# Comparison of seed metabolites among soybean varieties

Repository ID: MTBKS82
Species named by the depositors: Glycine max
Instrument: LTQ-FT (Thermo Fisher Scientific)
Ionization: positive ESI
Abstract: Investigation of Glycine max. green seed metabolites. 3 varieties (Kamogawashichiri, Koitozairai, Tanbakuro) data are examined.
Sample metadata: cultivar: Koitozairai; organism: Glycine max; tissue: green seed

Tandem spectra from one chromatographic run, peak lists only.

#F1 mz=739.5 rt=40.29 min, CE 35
Peak m/z  I(rel)
597.5  1.00
598.5  0.42
599.5  0.07

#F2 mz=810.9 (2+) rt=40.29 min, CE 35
Peak m/z  I(rel)
308.2  0.06
666.1  0.34
667.1  0.06
671.6  0.05
679.9  0.67
680.6  0.54
722.6  0.29
727.9  0.12
736.4  1.00
737.2  0.98
738.1  0.13
788.1  0.24
789.2  0.07
793.3  0.16
994.6  0.09
1065.6  0.15
1066.6  0.07
1164.7  0.35
1165.7  0.18
1166.6  0.06
1221.6  0.14
1222.6  0.10

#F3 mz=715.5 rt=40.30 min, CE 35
Peak m/z  I(rel)
573.5  1.00
574.5  0.38
575.5  0.09
696.4  0.06

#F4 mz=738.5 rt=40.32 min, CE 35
Peak m/z  I(rel)
597.5  1.00
598.6  0.29

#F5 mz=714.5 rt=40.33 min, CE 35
Peak m/z  I(rel)
573.5  1.00
574.5  0.36
601.5  0.08
696.5  0.05

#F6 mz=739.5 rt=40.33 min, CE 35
Peak m/z  I(rel)
597.4  1.00
598.5  0.43
599.5  0.09

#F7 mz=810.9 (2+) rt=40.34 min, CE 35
Peak m/z  I(rel)
665.9  0.09
666.5  0.07
680.1  0.48
681.1  0.10
722.4  0.09
723.2  0.09
727.4  0.05
736.7  1.00
737.6  0.15
788.1  0.17
792.8  0.04
793.4  0.08
994.6  0.05
1065.6  0.08
1066.5  0.05
1164.5  0.14
1165.7  0.11
1221.7  0.08
1222.7  0.05

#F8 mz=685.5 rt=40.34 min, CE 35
Peak m/z  I(rel)
317.4  0.09
573.5  1.00
574.6  0.06

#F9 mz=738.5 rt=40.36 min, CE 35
Peak m/z  I(rel)
597.5  1.00
598.6  0.29

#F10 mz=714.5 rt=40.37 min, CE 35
Peak m/z  I(rel)
573.5  1.00
574.5  0.37
601.5  0.06
696.3  0.05

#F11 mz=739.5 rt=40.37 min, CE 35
Peak m/z  I(rel)
597.5  1.00
598.5  0.36
599.6  0.08

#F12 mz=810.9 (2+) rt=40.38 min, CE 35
Peak m/z  I(rel)
665.9  0.10
666.6  0.09
680.1  0.54
681.0  0.11
722.7  0.15
728.0  0.05
736.6  1.00
737.5  0.17
788.1  0.11
793.3  0.08
994.6  0.04
1065.5  0.09
1066.6  0.08
1164.6  0.15
1165.7  0.10
1221.7  0.07
1222.7  0.05

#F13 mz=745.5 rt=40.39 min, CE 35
Peak m/z  I(rel)
277.4  0.04
313.6  0.04
317.5  0.07
335.1  0.05
467.3  0.07
572.3  0.17
573.4  1.00
574.1  0.06
575.1  0.06
600.7  0.06
601.6  0.08
615.3  0.09
694.3  0.15
696.7  0.04
706.1  0.11
709.3  0.39
710.5  0.06
722.2  0.07
726.4  0.19
727.3  0.21

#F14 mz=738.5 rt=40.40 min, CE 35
Peak m/z  I(rel)
597.5  1.00
598.5  0.33

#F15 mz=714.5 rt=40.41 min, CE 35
Peak m/z  I(rel)
573.5  1.00
574.5  0.33
601.6  0.07
696.4  0.05

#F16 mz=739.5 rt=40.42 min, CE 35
Peak m/z  I(rel)
597.5  1.00
598.5  0.35
599.5  0.08

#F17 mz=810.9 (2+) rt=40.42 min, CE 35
Peak m/z  I(rel)
666.1  0.20
680.1  0.68
681.0  0.09
722.7  0.17
723.5  0.04
727.8  0.05
736.6  1.00
737.6  0.22
788.2  0.17
789.1  0.05
793.1  0.07
1065.5  0.10
1066.6  0.05
1164.6  0.16
1165.7  0.13
1166.8  0.05
1221.8  0.10

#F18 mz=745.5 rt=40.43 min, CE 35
Peak m/z  I(rel)
306.3  0.07
317.4  0.10
335.4  0.16
519.6  0.06
572.4  0.10
573.4  1.00
601.5  0.16
602.4  0.08
603.5  0.19
607.3  0.09
608.3  0.17
634.6  0.09
647.2  0.23
684.9  0.07
694.1  0.09
696.6  0.11
701.0  0.07
709.3  0.38
710.3  0.26
726.4  0.08
727.4  0.33
728.3  0.06

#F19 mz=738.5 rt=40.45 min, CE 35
Peak m/z  I(rel)
597.5  1.00
598.6  0.35

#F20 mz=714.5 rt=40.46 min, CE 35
Peak m/z  I(rel)
573.5  1.00
574.5  0.39
601.6  0.05
602.4  0.05
696.5  0.04

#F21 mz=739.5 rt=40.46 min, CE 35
Peak m/z  I(rel)
597.5  1.00
598.5  0.43
599.5  0.08

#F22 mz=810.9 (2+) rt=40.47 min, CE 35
Peak m/z  I(rel)
666.1  0.13
680.1  0.62
681.1  0.10
722.7  0.18
723.5  0.06
727.6  0.07
728.4  0.04
736.7  1.00
737.6  0.15
788.1  0.15
789.2  0.05
793.6  0.08
994.5  0.06
1065.5  0.09
1066.6  0.06
1164.6  0.19
1165.6  0.11
1166.7  0.04
1221.6  0.11
1222.7  0.05

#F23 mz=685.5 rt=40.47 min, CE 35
Peak m/z  I(rel)
317.3  0.08
573.4  1.00
574.5  0.07

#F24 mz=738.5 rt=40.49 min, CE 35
Peak m/z  I(rel)
597.5  1.00
598.6  0.36

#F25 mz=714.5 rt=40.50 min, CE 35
Peak m/z  I(rel)
573.5  1.00
574.5  0.39
601.5  0.09
696.4  0.05

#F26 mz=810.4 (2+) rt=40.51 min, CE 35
Peak m/z  I(rel)
665.8  0.11
666.4  0.06
667.1  0.04
679.9  0.38
680.5  0.28
681.5  0.05
722.7  0.15
727.7  0.07
736.7  1.00
737.6  0.18
787.9  0.12
788.6  0.09
793.2  0.08
794.0  0.04
994.5  0.04
1065.6  0.09
1066.5  0.04
1164.6  0.21
1165.6  0.10
1221.6  0.08
1222.6  0.05

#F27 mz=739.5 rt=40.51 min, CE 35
Peak m/z  I(rel)
597.5  1.00
598.5  0.39
599.6  0.09

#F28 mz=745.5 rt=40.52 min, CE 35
Peak m/z  I(rel)
317.0  0.12
335.3  0.06
375.0  0.04
453.5  0.04
530.6  0.05
571.6  0.08
573.4  1.00
574.5  0.04
597.4  0.06
601.8  0.08
602.7  0.06
623.1  0.06
633.5  0.08
646.9  0.12
657.1  0.05
670.9  0.04
684.9  0.05
694.5  0.19
709.3  0.24
710.3  0.06
726.6  0.11
727.3  0.21

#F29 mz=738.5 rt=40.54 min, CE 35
Peak m/z  I(rel)
597.5  1.00
598.6  0.32

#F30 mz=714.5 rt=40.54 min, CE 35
Peak m/z  I(rel)
573.5  1.00
574.6  0.35
600.6  0.04
601.5  0.06
696.4  0.04

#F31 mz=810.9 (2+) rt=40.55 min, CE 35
Peak m/z  I(rel)
665.9  0.10
666.7  0.10
680.1  0.62
681.0  0.11
722.6  0.13
723.7  0.07
727.8  0.06
736.6  1.00
737.6  0.20
787.9  0.09
788.6  0.11
793.5  0.09
1065.6  0.07
1066.6  0.06
1164.6  0.19
1165.6  0.10
1221.6  0.09
1222.6  0.05

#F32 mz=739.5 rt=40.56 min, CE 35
Peak m/z  I(rel)
597.5  1.00
598.5  0.40
599.5  0.09

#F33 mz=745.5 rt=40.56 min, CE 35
Peak m/z  I(rel)
310.6  0.05
317.4  0.10
324.3  0.06
337.3  0.07
467.5  0.05
572.7  0.21
573.5  1.00
585.2  0.07
600.6  0.13
601.6  0.08
603.0  0.22
633.0  0.09
647.6  0.05
656.4  0.24
668.5  0.10
685.6  0.08
694.1  0.23
709.4  0.33
710.6  0.36
726.3  0.19
727.4  0.29
729.6  0.08

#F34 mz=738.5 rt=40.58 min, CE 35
Peak m/z  I(rel)
597.5  1.00
598.5  0.37

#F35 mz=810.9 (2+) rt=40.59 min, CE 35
Peak m/z  I(rel)
666.3  0.20
680.1  0.51
681.1  0.14
722.4  0.09
723.2  0.09
727.7  0.06
736.6  1.00
737.6  0.16
788.1  0.11
994.6  0.04
1065.6  0.06
1164.5  0.17
1165.5  0.10
1221.7  0.09
1222.7  0.08

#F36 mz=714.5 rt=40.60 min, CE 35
Peak m/z  I(rel)
573.4  1.00
574.6  0.32
601.5  0.06
696.4  0.04

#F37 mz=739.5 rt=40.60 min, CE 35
Peak m/z  I(rel)
597.5  1.00
598.5  0.39
599.5  0.09

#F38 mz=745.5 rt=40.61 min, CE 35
Peak m/z  I(rel)
317.3  0.07
318.5  0.06
335.5  0.06
337.3  0.06
467.1  0.06
471.5  0.06
572.8  0.22
573.6  1.00
574.6  0.07
585.6  0.08
601.7  0.07
602.7  0.15
603.8  0.06
605.6  0.06
629.5  0.06
633.5  0.10
646.5  0.06
691.5  0.07
694.3  0.20
709.4  0.14
727.1  0.24
728.3  0.06

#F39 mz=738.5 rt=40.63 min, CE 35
Peak m/z  I(rel)
597.5  1.00
598.5  0.33

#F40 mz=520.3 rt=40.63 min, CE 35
Peak m/z  I(rel)
184.2  1.00
185.2  0.05
502.4  0.49
503.5  0.14

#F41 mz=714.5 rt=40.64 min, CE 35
Peak m/z  I(rel)
573.5  1.00
574.6  0.39
600.7  0.05
601.5  0.08
696.5  0.05

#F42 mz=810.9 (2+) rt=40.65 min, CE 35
Peak m/z  I(rel)
666.1  0.27
671.2  0.06
680.1  0.95
681.0  0.14
722.6  0.31
723.5  0.09
727.9  0.09
728.8  0.05
736.4  0.76
737.1  1.00
738.0  0.09
788.2  0.22
789.1  0.07
793.5  0.09
994.5  0.07
1065.6  0.17
1066.6  0.08
1164.6  0.29
1165.7  0.10
1221.6  0.12
1222.7  0.09
1358.6  0.05

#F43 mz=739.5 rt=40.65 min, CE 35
Peak m/z  I(rel)
597.5  1.00
598.5  0.36
599.5  0.08

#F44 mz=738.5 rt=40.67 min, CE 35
Peak m/z  I(rel)
597.5  1.00
598.5  0.35

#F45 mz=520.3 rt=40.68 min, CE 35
Peak m/z  I(rel)
184.1  1.00
185.1  0.05
502.4  0.50
503.5  0.13

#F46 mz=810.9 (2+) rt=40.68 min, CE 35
Peak m/z  I(rel)
666.1  0.20
680.0  0.64
681.0  0.12
722.7  0.17
727.6  0.08
736.6  1.00
737.6  0.23
788.1  0.19
793.3  0.09
994.6  0.05
1065.6  0.07
1066.5  0.05
1164.6  0.17
1165.6  0.10
1221.7  0.07
1222.7  0.06

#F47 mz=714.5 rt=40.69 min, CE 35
Peak m/z  I(rel)
573.5  1.00
574.5  0.38
600.7  0.07
601.6  0.07

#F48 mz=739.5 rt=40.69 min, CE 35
Peak m/z  I(rel)
597.4  1.00
598.4  0.39
599.5  0.10

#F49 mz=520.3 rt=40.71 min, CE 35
Peak m/z  I(rel)
184.1  1.00
502.4  0.45
503.4  0.13

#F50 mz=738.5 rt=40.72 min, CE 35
Peak m/z  I(rel)
597.5  1.00
598.5  0.35

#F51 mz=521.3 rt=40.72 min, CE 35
Peak m/z  I(rel)
184.1  1.00
185.2  0.05
502.4  0.47
503.4  0.10

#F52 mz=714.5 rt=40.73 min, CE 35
Peak m/z  I(rel)
573.5  1.00
574.6  0.32
601.6  0.08
696.3  0.07

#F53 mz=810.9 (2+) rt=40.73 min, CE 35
Peak m/z  I(rel)
666.2  0.17
679.9  0.35
680.6  0.29
722.6  0.13
727.8  0.05
736.6  1.00
737.6  0.19
788.2  0.14
788.9  0.05
793.1  0.06
794.0  0.04
994.6  0.05
1065.6  0.07
1066.6  0.04
1164.6  0.19
1165.6  0.10
1221.6  0.08
1222.7  0.06

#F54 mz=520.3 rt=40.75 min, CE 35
Peak m/z  I(rel)
184.1  1.00
185.1  0.05
502.4  0.45
503.4  0.10

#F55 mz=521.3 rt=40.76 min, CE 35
Peak m/z  I(rel)
184.1  1.00
185.2  0.05
502.4  0.48
503.4  0.13

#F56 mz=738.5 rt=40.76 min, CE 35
Peak m/z  I(rel)
597.5  1.00
598.5  0.36

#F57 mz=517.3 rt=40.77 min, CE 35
Peak m/z  I(rel)
184.1  0.07
235.3  0.04
337.6  0.06
354.6  0.05
355.2  0.16
389.5  0.14
405.8  0.05
445.3  0.05
467.4  0.04
481.4  0.12
485.6  0.04
499.3  1.00
500.5  0.20

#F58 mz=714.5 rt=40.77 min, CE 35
Peak m/z  I(rel)
573.5  1.00
574.5  0.31
601.5  0.10
696.3  0.05

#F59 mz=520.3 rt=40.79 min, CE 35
Peak m/z  I(rel)
184.1  1.00
502.4  0.47
503.4  0.12

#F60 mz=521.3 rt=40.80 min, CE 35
Peak m/z  I(rel)
184.1  1.00
185.2  0.06
502.4  0.52
503.5  0.11

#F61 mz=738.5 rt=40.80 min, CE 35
Peak m/z  I(rel)
597.5  1.00
598.6  0.38

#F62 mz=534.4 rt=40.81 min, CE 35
Peak m/z  I(rel)
245.2  0.07
263.3  0.09
337.4  0.22
355.2  0.85
499.4  1.00
516.5  0.08
517.2  0.05

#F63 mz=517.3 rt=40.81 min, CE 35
Peak m/z  I(rel)
159.1  0.05
178.1  0.07
184.1  0.21
229.2  0.07
257.4  0.11
262.2  0.12
269.2  0.05
276.2  0.05
307.5  0.05
311.5  0.05
331.4  0.21
333.0  0.07
337.6  0.24
355.1  0.12
363.4  0.08
401.0  0.17
407.2  0.21
435.8  0.06
480.7  0.05
481.3  0.23
499.3  1.00
500.3  0.37
